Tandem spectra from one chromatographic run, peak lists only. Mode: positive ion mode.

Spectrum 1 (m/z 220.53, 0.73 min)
137.068:115 138.033:67 142.989:71 151.061:58 160.096:256 161.089:165 163.088:121 164.057:115 165.180:135 174.160:161 175.047:335 176.069:68 177.029:271 178.119:300 178.980:546 188.212:111 188.987:75 192.058:444 193.166:115 202.081:999 203.034:939 204.005:96

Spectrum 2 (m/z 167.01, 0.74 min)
94.996:32 107.109:90 110.970:665 121.102:102 122.924:45 124.049:52 124.973:999 125.904:562 138.968:179 140.140:127 148.989:579 150.020:148

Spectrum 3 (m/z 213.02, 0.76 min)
80.989:35 95.051:35 96.969:34 106.996:33 128.057:33 130.965:41 139.022:48 149.181:49 153.017:56 157.174:57 166.965:198 168.033:83 169.072:44 170.137:62 171.067:76 177.067:173 181.026:41 184.199:50 185.161:240 194.115:162 195.041:999 196.173:54

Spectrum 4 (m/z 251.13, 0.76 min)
149.022:44 163.135:77 165.212:44 167.107:31 177.156:35 178.022:38 187.235:88 190.986:110 192.926:31 194.236:38 195.180:34 197.059:54 205.229:105 209.078:185 209.866:117 215.273:62 223.094:137 233.031:999 234.035:146

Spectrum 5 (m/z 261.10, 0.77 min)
82.997:52 153.032:48 168.949:55 187.197:74 187.989:98 197.254:45 201.091:76 204.874:39 215.021:245 216.126:187 216.901:87 218.090:51 218.975:999 219.996:81 222.911:44 225.026:84 229.035:65 233.156:119 234.222:62 242.111:40 243.068:607 244.274:109

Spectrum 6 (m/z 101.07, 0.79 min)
55.071:182 57.924:79 58.907:999 72.948:165 73.924:417 86.053:47

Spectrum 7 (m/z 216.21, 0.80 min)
110.947:37 113.911:46 124.096:48 128.008:118 134.115:31 138.894:119 149.013:92 156.038:94 158.072:51 159.868:81 168.072:51 170.136:57 170.948:320 174.067:421 174.988:708 180.105:64 188.034:413 189.106:238 189.842:66 195.867:41 198.172:999 198.986:542

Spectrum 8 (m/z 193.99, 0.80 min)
94.927:39 109.139:43 120.001:51 122.896:63 134.118:103 135.093:245 137.012:91 137.981:39 147.178:41 148.105:87 148.949:71 150.048:125 151.120:136 151.982:429 152.927:999 164.968:77 166.097:432 167.107:45 172.916:91 175.070:146 175.978:539 177.099:194

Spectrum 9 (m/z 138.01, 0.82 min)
68.982:82 82.053:38 84.070:51 95.024:44 95.925:999 98.111:40 110.006:389 111.029:107 119.913:186 121.053:37

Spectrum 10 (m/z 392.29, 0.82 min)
120.971:56 149.090:999 157.099:172 167.069:539 183.174:107 261.009:156 280.177:162 296.127:96 338.215:313 346.209:136 348.211:378 350.231:252 356.113:167 371.993:453 374.231:251 375.023:181 382.696:106

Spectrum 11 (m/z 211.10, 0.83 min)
81.072:66 109.040:153 109.975:81 123.900:78 127.001:94 137.107:65 139.079:123 140.935:98 142.070:65 147.080:73 149.015:63 150.998:118 155.046:79 165.096:179 167.051:235 169.061:578 169.995:82 174.919:165 178.988:192 183.027:330 192.991:999 193.961:221

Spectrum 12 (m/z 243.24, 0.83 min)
122.897:40 131.105:56 133.098:67 156.097:47 160.971:64 171.985:64 181.140:63 183.171:147 185.010:91 189.148:143 197.243:131 198.123:999 200.144:56 200.989:129 202.002:237 207.173:105 211.042:47 213.202:51 215.046:435 215.924:36 225.087:800 226.240:187

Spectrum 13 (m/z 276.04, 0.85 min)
139.065:34 164.204:35 175.030:38 181.932:38 204.260:67 215.080:100 216.093:50 216.983:76 220.140:45 228.200:43 230.078:110 232.242:32 233.082:53 234.032:117 234.831:63 246.150:114 247.004:84 248.107:235 257.027:84 258.115:999 259.098:86

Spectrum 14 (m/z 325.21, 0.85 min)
163.907:37 225.102:32 261.091:48 266.876:44 268.186:140 269.072:999 288.973:32 297.057:33 307.099:264

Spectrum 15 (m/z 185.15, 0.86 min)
70.988:31 85.120:45 99.043:40 123.010:33 125.051:79 139.019:117 139.884:39 140.971:163 143.014:105 143.925:162 149.139:244 153.110:34 157.055:96 167.077:999 168.082:80

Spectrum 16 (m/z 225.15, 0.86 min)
97.074:30 105.036:32 111.075:67 118.973:31 123.087:46 138.975:39 151.126:34 160.913:43 164.997:111 165.992:51 167.061:69 179.084:211 180.990:99 182.997:103 183.938:170 189.099:142 193.049:75 196.908:95 207.048:999 207.967:32 208.987:65

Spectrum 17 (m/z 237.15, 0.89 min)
136.986:33 148.961:49 150.178:56 151.114:34 176.031:33 176.982:282 178.156:56 179.114:85 179.914:60 181.182:48 191.188:155 192.158:113 193.126:139 195.201:102 196.052:92 201.130:116 205.040:57 206.175:34 209.103:467 218.983:999 220.139:119 222.148:77

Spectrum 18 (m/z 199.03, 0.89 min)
66.971:64 68.910:116 80.890:167 82.993:234 92.988:180 95.099:77 96.992:280 99.896:109 106.914:159 110.970:106 120.928:220 125.011:140 128.026:89 139.107:123 153.053:111 156.969:84 157.843:525 163.003:229 167.013:58 171.003:118 180.973:999 181.951:96

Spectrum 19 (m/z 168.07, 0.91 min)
97.995:72 107.955:53 109.045:35 111.958:59 122.067:42 123.859:64 125.901:999 126.918:39 137.916:85 140.098:109 149.889:563 150.975:108

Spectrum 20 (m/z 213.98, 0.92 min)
87.972:65 99.084:86 111.100:108 114.008:73 121.148:66 128.058:291 153.970:169 155.070:116 158.093:509 168.191:309 169.970:81 171.117:70 171.979:220 172.846:999 177.168:187 182.202:183 183.213:62 185.040:178 186.162:114 195.079:560 196.111:922 197.035:335

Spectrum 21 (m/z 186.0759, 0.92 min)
85.939:35 125.897:210 126.955:101 130.086:35 140.100:95 142.053:80 143.983:282 149.992:59 154.142:72 157.846:53 167.999:999 168.911:60

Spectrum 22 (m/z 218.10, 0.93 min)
125.985:180 132.114:71 138.016:116 140.084:44 143.996:55 158.134:31 159.174:53 162.026:60 167.929:955 171.934:68 174.225:48 174.985:31 175.881:78 176.953:454 178.051:55 185.957:585 190.130:224 199.911:999 201.077:210

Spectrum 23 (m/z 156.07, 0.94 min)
85.897:48 95.989:64 100.043:36 109.937:344 110.975:68 113.937:999 114.970:52 124.011:51 127.986:271 137.940:741 138.935:121

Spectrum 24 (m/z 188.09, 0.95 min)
88.099:36 99.028:52 110.030:39 125.977:317 127.934:129 129.091:86 129.971:41 132.129:34 141.988:259 143.968:127 146.119:132 146.821:112 151.996:64 155.999:71 160.061:90 160.956:35 169.966:999 171.009:150

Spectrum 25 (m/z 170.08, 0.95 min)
98.053:48 108.012:42 110.031:209 110.912:110 112.005:46 124.050:131 125.074:57 127.966:724 129.067:51 137.991:55 142.035:158 148.911:44 152.000:999 153.172:107 170.080:376

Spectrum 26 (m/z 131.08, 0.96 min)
59.951:40 69.947:38 73.940:51 84.875:577 85.940:98 86.936:161 88.024:103 89.048:48 89.896:689 101.096:140 110.054:105 112.990:999 113.935:601 118.958:31

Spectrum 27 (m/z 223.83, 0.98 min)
109.963:78 128.083:77 138.017:76 149.078:135 150.020:92 151.071:87 163.152:267 164.191:255 164.887:215 167.017:131 177.078:395 177.877:231 179.171:90 180.960:219 182.125:135 183.043:723 187.050:130 195.127:295 196.093:248 205.071:999 206.029:565 207.122:128

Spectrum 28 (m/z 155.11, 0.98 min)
80.943:47 94.996:92 96.999:71 99.035:55 108.970:392 111.018:182 112.059:32 113.105:194 113.878:692 123.109:31 127.074:363 128.103:46 134.030:44 136.990:999 137.914:140

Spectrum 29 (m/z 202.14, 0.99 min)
83.894:43 97.056:50 125.122:56 126.059:221 128.037:67 130.008:158 139.961:85 142.030:234 146.183:81 152.019:77 156.131:164 157.113:106 159.206:52 160.057:161 161.044:305 166.089:47 170.142:340 173.985:225 175.103:75 184.018:999 184.957:212 193.056:44

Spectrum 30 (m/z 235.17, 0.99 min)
101.084:35 122.909:108 137.085:58 145.056:45 153.094:102 161.095:106 163.080:110 174.983:200 177.146:149 179.106:999 189.104:397 191.074:181 192.126:98 192.958:340 194.009:129 195.094:35 197.171:42 199.094:55 203.112:71 206.973:383 216.988:947 218.064:270

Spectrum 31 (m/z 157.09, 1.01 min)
82.981:40 94.989:42 96.944:100 110.997:104 113.116:71 113.953:48 115.034:84 115.872:49 121.073:54 125.067:45 129.051:55 139.026:999 139.999:37

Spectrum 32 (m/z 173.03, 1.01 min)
112.893:45 131.864:999 141.039:38 145.024:38 149.909:38 154.911:311 155.903:42

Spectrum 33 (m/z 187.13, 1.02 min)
87.971:50 96.872:144 102.114:33 111.964:34 115.038:49 124.915:159 127.041:117 141.024:183 142.061:72 142.890:226 145.894:422 150.960:95 154.993:93 158.917:200 160.110:53 169.027:999 170.163:73

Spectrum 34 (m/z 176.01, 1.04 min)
88.993:120 116.097:31 130.056:183 131.110:113 133.075:63 134.058:171 134.988:33 136.171:36 144.012:48 147.034:65 148.025:232 149.042:130 156.871:35 157.964:999 159.131:170

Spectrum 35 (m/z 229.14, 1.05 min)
101.082:37 128.878:170 146.901:228 169.036:36 170.031:45 183.092:55 187.040:49 187.887:88 193.079:53 201.170:54 211.038:999 214.055:51

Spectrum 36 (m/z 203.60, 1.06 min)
113.995:66 125.887:564 127.067:131 137.984:126 139.137:61 143.115:94 146.982:124 148.100:205 157.056:211 159.052:195 161.121:358 162.080:386 163.146:77 166.979:109 168.037:261 171.069:100 175.180:500 176.083:486 177.175:75 185.147:613 185.951:999 187.160:201

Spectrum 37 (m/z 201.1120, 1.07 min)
103.101:35 110.880:150 113.994:41 128.876:639 140.944:77 154.929:108 156.862:40 158.036:33 159.067:165 159.906:409 165.051:53 168.063:72 169.120:157 170.878:52 172.951:143 174.822:33 182.980:999 183.895:76 186.127:34

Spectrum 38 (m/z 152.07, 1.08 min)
82.935:458 96.075:36 109.062:73 109.949:999 110.874:172 122.013:34 123.987:215 125.124:123 133.980:420 136.842:70

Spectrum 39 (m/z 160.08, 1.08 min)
59.021:78 74.929:33 87.955:34 95.964:53 98.117:104 100.062:184 111.974:48 114.035:313 115.928:147 117.114:34 132.002:134 138.997:31 141.996:999 142.993:100

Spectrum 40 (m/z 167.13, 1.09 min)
83.993:36 107.062:36 108.914:55 110.953:999 120.996:106 123.023:43 124.983:683 125.850:377 139.005:170 139.985:280 148.987:385 149.943:193

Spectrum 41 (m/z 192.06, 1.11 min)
119.085:51 149.030:37 150.008:132 150.931:999 156.049:60 164.037:162 174.001:207 179.832:117

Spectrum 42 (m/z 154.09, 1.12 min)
109.853:96 110.891:31 111.912:736 112.908:999 126.004:76 133.150:269 135.940:115 137.005:32 142.168:188

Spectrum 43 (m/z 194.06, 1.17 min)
149.930:46 151.947:121 152.884:999 166.038:39 170.929:31 172.987:142 176.028:144

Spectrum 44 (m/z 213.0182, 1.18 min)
152.176:31 166.808:999 170.003:59 171.946:261 177.089:79 184.992:121 194.000:71 194.997:379 201.245:36

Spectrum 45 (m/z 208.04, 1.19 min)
133.078:62 138.119:64 148.027:61 152.105:107 161.172:73 162.089:167 163.057:139 164.105:155 165.016:66 166.168:158 166.947:999 176.106:87 178.147:74 179.057:73 180.027:575 185.087:70 186.174:85 188.929:106 190.045:928 191.148:113 196.033:195 199.238:103

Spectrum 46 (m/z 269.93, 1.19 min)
223.036:82 223.869:999 226.880:105 228.078:37 228.860:267 241.074:44 241.900:72 246.877:33 250.962:91 251.970:68

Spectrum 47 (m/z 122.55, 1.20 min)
81.011:34 81.882:867 100.964:92 101.893:999 103.886:579

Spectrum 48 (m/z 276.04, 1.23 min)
187.099:50 188.172:125 215.981:38 230.098:109 232.136:89 232.807:166 234.031:63 234.928:999 239.034:55 240.193:35 247.088:68 250.990:32 251.777:32 252.813:102 257.197:61 258.103:296 264.203:49 266.235:94 266.906:73

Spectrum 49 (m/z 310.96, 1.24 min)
171.067:37 180.875:158 181.945:91 200.903:45 218.963:44 223.130:38 236.980:85 238.055:47 242.925:108 251.105:102 265.060:414 266.962:412 267.772:292 268.811:79 269.850:999 279.133:45 281.955:91 282.732:145 283.967:50 284.954:37 293.065:397 301.983:58

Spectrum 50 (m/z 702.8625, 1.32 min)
362.749:35 430.751:421 566.710:999 634.556:382

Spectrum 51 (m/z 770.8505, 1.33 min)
362.741:40 430.657:103 498.710:273 566.649:267 634.534:999 702.576:791

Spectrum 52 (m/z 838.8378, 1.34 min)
430.852:90 498.693:34 566.656:271 634.686:167 702.568:999 770.577:432

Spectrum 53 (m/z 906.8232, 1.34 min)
430.737:57 498.675:68 566.648:84 634.563:351 702.557:481 770.549:999 838.527:439 872.633:59

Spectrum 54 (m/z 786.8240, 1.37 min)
446.784:96 566.681:49 582.526:273 634.647:81 650.547:999 702.701:86 718.493:667

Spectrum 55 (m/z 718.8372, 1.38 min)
378.750:33 430.822:34 446.706:421 514.568:118 566.472:64 582.618:999 634.631:49 650.566:408

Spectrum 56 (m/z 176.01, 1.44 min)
116.122:41 130.002:125 132.022:168 133.053:49 133.904:33 147.972:58 157.946:999 159.101:117 167.064:83 176.011:57

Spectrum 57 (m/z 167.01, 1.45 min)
111.016:102 125.021:200 125.842:999 139.007:34 148.984:74

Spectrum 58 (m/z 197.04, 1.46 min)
112.073:72 134.002:48 135.109:60 137.029:92 138.065:66 141.006:116 150.936:698 151.989:196 153.058:129 154.083:131 154.977:293 155.896:88 164.997:87 167.175:48 168.172:74 169.150:157 176.156:172 176.963:50 178.097:360 178.989:999 180.062:133 184.961:60

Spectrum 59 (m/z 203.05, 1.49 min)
110.887:70 125.976:87 128.940:77 130.054:102 130.983:84 132.099:307 136.826:84 141.921:84 142.921:271 144.056:209 147.091:89 157.123:282 157.971:186 160.976:395 161.953:167 173.098:158 174.918:598 176.128:70 184.941:999 185.938:239 188.090:133 193.814:666

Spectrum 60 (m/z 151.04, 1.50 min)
109.927:999 127.854:56 129.872:92 131.995:116 133.032:57

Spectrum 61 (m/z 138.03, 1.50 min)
55.961:35 68.938:51 82.039:141 95.092:50 95.986:939 96.881:208 110.002:417 111.041:52 120.053:447 121.042:69 122.971:44 124.071:39 129.146:313 138.027:999

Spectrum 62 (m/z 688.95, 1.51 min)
305.050:39 347.181:307 362.192:42 365.060:179 458.507:88 509.139:678 511.138:51 527.099:999 569.174:74 582.036:50 599.113:64 601.478:59 611.262:37 629.087:580 643.114:46 650.411:46 666.902:43 670.012:147 670.878:489 671.635:96 679.405:69 680.060:72

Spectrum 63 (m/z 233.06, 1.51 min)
132.122:52 141.092:55 142.859:222 171.102:48 172.995:154 174.118:46 175.034:90 187.058:242 188.976:101 189.985:51 191.131:117 196.908:151 198.113:51 200.958:49 201.929:113 205.102:169 206.089:46 210.033:95 212.034:102 214.968:999 216.062:237 224.103:239

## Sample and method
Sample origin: Spheciospongia vesparium
Mass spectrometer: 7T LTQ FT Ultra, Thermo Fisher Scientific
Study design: Dissolved organic matter in reef seawater was profiled to test how sponge metabolism changes its composition. Seawater entering (inhalant) and exiting (exhalent) two Caribbean sponge species was compared with off reef seawater.
Sample: setting: near-shore hard bottom reef; treatment: exhalent seawater; material: seawater dissolved organic matter extract; method: reverse phase LC, positive ESI, FT-ICR
Project: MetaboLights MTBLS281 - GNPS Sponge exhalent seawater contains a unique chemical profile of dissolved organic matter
